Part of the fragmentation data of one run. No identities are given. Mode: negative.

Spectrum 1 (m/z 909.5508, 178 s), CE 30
419.250[8] 909.561[999]

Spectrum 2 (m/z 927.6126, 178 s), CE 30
462.285[114] 462.305[419] 464.307[669] 464.334[153] 909.521[374] 909.559[455] 927.611[999]

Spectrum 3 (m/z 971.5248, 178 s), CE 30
436.279[21] 464.321[7] 657.274[107] 705.267[35] 971.530[999]

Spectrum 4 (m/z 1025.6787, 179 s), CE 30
464.294[74] 464.316[999] 989.521[36]

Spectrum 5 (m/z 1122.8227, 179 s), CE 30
657.491[999] 658.507[42]

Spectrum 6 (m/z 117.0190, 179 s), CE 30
99.927[999]

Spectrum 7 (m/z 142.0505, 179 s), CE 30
59.013[999]

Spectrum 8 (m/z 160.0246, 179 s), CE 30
61.988[999]

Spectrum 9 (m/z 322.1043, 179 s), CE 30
123.030[220] 179.994[999]

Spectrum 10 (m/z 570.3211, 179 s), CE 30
218.102[121] 236.112[21] 257.224[61] 301.217[999] 462.297[76] 496.366[24] 520.327[689]

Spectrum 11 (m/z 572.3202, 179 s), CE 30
213.931[25] 218.095[21] 218.107[21] 236.117[53] 257.232[123] 297.285[30] 301.216[999] 303.225[70] 520.324[562] 522.349[155] 522.378[53] 522.401[33] 536.226[147] 572.312[62]

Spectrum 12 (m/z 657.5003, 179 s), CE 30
140.012[10] 657.500[999]

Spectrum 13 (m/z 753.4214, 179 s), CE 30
655.420[20] 657.500[533] 715.442[493] 717.445[999] 753.420[559]

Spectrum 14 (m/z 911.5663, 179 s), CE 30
911.569[999]

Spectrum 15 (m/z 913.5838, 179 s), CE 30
913.585[999]

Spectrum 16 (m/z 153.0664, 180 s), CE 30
108.943[999]

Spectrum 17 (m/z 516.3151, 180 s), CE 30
375.230[28] 464.313[374] 466.328[999]

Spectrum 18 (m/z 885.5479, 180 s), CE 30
885.551[999] 885.674[6]

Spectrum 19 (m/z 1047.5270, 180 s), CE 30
464.323[10] 986.465[10] 1009.535[32] 1009.573[34] 1011.559[210] 1047.531[999]

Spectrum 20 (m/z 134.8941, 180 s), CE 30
99.928[999] 108.035[22] 134.896[540]

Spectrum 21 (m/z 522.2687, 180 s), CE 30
196.041[23] 197.960[28] 253.221[39] 464.313[999] 486.257[40]

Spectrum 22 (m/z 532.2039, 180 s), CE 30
138.925[27] 199.953[64] 239.238[31] 255.231[238] 256.243[73] 436.281[211] 464.321[131] 480.309[327] 482.298[22] 494.230[612] 496.213[390] 496.229[999] 496.333[34] 532.210[23]

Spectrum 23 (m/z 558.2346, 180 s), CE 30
138.921[20] 197.961[29] 283.266[307] 393.239[87] 506.339[24] 508.341[864] 520.251[40] 522.264[999] 558.237[20]

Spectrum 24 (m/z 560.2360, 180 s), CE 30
199.957[21] 283.261[131] 464.315[238] 474.341[64] 508.346[539] 508.465[22] 510.337[44] 522.268[687] 522.304[22] 524.258[999]

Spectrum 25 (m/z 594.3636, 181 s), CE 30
218.100[67] 236.112[27] 237.977[33] 257.227[35] 301.215[198] 520.327[547] 520.364[35] 520.392[49] 534.253[999] 534.338[48] 558.242[44]

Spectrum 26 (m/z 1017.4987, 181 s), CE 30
464.320[64] 465.321[15] 956.439[31] 979.495[31] 979.521[10] 981.496[108] 981.535[227] 1017.505[999]

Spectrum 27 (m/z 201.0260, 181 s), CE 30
59.014[999]

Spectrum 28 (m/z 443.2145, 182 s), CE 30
169.095[171] 172.106[242] 183.079[303] 200.100[279] 213.086[173] 252.103[209] 268.172[172] 281.211[176] 296.161[226] 325.184[237] 369.175[936] 383.191[258] 397.170[524] 399.257[999]

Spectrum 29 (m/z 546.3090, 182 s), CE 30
196.040[52] 218.103[33] 222.005[121] 253.214[427] 275.198[110] 277.207[55] 403.263[44] 464.311[999] 472.329[96] 472.350[80] 494.359[180] 494.377[172] 510.204[216] 546.305[815]

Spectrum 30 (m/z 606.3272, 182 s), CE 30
255.233[32] 307.269[40] 331.265[26] 474.354[49] 532.340[96] 546.300[999] 556.339[58]

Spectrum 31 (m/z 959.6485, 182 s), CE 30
436.283[999] 464.314[53] 959.648[313]

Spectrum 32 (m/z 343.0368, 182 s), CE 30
59.014[563] 157.039[141] 201.027[999]

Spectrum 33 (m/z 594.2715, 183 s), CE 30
237.979[41] 494.361[23] 508.336[52] 520.375[181] 534.250[999]

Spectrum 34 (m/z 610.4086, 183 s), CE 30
311.294[147] 536.372[999]

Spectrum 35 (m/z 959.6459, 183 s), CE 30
436.284[999] 959.634[92] 959.660[236]

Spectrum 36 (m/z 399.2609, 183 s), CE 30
59.018[40] 61.989[41] 116.075[111] 129.101[147] 130.087[275] 185.174[211] 242.188[134] 355.256[97] 355.276[211] 399.259[999]

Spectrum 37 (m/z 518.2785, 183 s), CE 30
162.965[25] 196.036[28] 222.004[40] 278.029[24] 280.121[25] 436.283[999] 466.332[21] 518.271[405]

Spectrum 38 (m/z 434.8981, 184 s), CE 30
61.989[75] 115.088[54] 129.098[23] 130.083[125] 164.047[51] 242.197[62] 355.274[170] 399.255[999] 399.287[60]

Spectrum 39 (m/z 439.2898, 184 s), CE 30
78.958[27] 140.009[21] 196.038[84] 198.044[38] 227.135[34] 239.238[80] 240.240[31] 375.229[81] 436.285[999] 439.286[464]

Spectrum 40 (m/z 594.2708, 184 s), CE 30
71.014[43] 237.980[46] 283.265[202] 508.344[913] 520.380[326] 534.252[999]

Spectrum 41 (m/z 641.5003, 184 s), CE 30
124.016[10] 639.475[5] 641.506[999]

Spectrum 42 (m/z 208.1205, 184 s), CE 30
41.998[999] 112.089[363]

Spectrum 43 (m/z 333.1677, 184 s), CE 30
41.015[343] 41.999[999] 52.022[619] 112.087[567] 112.094[136] 155.094[80]

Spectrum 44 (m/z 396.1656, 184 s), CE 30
59.019[45] 61.989[999] 138.059[28] 251.055[25]

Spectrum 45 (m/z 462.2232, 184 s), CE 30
61.988[116] 78.958[84] 166.085[145] 183.075[80] 184.099[160] 196.038[500] 200.068[100] 233.129[262] 265.250[270] 277.116[531] 393.227[211] 399.261[272] 401.240[107] 462.223[999]

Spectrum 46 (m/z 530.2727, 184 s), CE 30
196.037[40] 224.070[82] 255.224[230] 255.240[710] 423.235[32] 436.281[381] 462.302[45] 480.306[999] 480.343[34] 494.223[87] 530.279[282]

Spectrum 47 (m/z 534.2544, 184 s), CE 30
61.990[21] 178.940[220] 196.030[25] 196.044[37] 237.978[137] 242.068[28] 337.294[16] 337.312[49] 436.286[520] 460.322[38] 480.324[39] 490.268[118] 498.328[357] 534.257[999]

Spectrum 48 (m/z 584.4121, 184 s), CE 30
180.019[26] 283.265[189] 284.266[111] 285.271[111] 437.268[236] 463.285[109] 508.344[59] 509.343[124] 510.346[999] 522.357[27]

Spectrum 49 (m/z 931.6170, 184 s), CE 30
436.283[999] 895.568[24] 931.624[85]

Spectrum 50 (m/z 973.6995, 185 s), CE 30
436.285[999] 464.318[92] 913.523[177] 913.557[37] 931.608[37] 931.662[25] 973.707[260]

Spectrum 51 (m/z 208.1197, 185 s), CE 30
41.999[999] 52.019[370] 59.015[158] 112.086[435]

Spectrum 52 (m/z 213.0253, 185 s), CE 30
59.014[239] 71.014[999] 125.045[41] 134.922[67]

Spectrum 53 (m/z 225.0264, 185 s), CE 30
59.014[792] 61.991[568] 71.015[999] 95.938[303]

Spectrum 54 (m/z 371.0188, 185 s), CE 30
42.000[259] 59.016[461] 61.989[63] 71.014[34] 71.020[101] 75.006[312] 155.094[224] 161.022[51] 167.069[362] 173.018[79] 185.013[327] 211.062[174] 217.004[354] 229.004[999]

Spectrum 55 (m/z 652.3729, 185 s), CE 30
72.992[38] 143.071[63] 236.114[34] 281.228[62] 297.220[143] 325.214[55] 341.213[205] 480.303[84] 494.367[999] 499.263[43] 558.329[38] 560.325[34] 578.324[46] 592.333[39]

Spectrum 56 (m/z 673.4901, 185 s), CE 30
140.010[12] 671.345[14] 673.495[999]

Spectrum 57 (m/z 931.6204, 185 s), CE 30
436.283[999] 931.615[138]

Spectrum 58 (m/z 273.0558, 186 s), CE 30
84.043[23] 92.052[81] 94.030[49] 96.048[49] 108.043[35] 112.044[53] 120.044[92] 122.058[56] 126.052[57] 132.050[97] 138.056[999] 150.056[216] 156.063[305] 168.068[65]

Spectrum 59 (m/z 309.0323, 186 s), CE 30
61.989[93] 71.017[35] 96.047[35] 98.021[26] 120.049[45] 122.060[94] 132.049[47] 138.056[878] 150.053[130] 156.065[74] 168.066[999] 200.055[106] 202.054[84] 246.047[40]

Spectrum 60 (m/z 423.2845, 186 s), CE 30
78.958[244] 226.224[64] 423.279[999]

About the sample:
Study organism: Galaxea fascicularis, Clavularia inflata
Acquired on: ABI Sciex 6600 TripleTOF
Preparation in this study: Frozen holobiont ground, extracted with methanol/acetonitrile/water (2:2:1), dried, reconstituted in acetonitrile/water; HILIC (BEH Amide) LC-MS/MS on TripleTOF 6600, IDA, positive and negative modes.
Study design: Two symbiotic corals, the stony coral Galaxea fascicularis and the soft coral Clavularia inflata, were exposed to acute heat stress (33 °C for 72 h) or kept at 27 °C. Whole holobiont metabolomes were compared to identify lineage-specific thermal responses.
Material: whole coral holobiont
Time: 72 h
Treatment: control (27 °C)
Method: HILIC, negative mode
Data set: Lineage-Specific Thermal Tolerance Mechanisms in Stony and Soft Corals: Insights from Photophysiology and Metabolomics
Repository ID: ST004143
